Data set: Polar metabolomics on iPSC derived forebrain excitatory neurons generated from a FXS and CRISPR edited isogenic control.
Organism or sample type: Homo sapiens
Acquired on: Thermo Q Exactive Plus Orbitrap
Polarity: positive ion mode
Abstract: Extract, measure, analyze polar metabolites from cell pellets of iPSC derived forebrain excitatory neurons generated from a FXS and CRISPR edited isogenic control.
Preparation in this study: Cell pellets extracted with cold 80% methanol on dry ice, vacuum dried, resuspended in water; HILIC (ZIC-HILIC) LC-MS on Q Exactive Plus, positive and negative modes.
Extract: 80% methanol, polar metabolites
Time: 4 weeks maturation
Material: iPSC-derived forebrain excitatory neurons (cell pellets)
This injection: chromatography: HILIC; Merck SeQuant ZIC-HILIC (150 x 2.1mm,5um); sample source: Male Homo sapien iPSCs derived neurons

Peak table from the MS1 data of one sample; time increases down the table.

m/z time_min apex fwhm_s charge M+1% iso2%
280.984 14.01 2.2e4 13 - - -
118.069 14.01 2.1e4 16 - - -
220.920 14.01 1.6e4 10 - - -
120.091 14.03 4.1e4 16 - - -
147.065 14.03 3.3e4 30 - - -
118.074 14.03 2.0e4 29 - - -
130.032 14.03 1.6e4 13 - - -
100.112 14.06 4.3e5 7 - - -
95.061 14.06 3.9e5 12 - - -
97.992 14.06 3.5e5 44 - - -
124.938 14.06 3.0e4 131 - - -
180.138 14.06 2.7e4 52 - - -
140.070 14.06 2.5e4 23 - - -
171.157 14.06 2.4e4 83 - - -
120.056 14.06 2.4e4 36 - - -
184.133 14.06 2.2e4 36 - - -
220.170 14.06 2.0e4 16 - - -
357.934 14.06 1.9e4 25 - - -
219.983 14.08 3.0e4 68 - - -
230.175 14.08 2.3e4 10 - - -
122.060 14.08 2.2e4 7 - - -
89.073 14.08 1.9e4 10 - - -
175.144 14.08 1.9e4 10 - - -
264.196 14.08 1.8e4 12 - - -
133.097 14.11 2.2e4 10 - - -
234.149 14.11 2.1e4 19 - - -
147.076 14.11 2.1e4 20 - - -
235.180 14.13 2.7e4 36 - - -
251.200 14.13 2.5e4 6 - - -
285.200 14.13 1.9e4 13 - - -
118.082 14.16 6.3e4 9 - - -
140.021 14.16 2.9e4 145 - - -
133.105 14.16 2.5e4 20 - - -
241.179 14.16 2.4e4 123 - - -
146.154 14.16 2.3e4 9 - - -
97.065 14.16 2.2e4 25 - - -
198.124 14.16 2.1e4 26 - - -
158.137 14.16 1.8e4 7 - - -
140.069 14.18 2.9e4 36 - - -
106.053 14.18 2.1e4 16 - - -
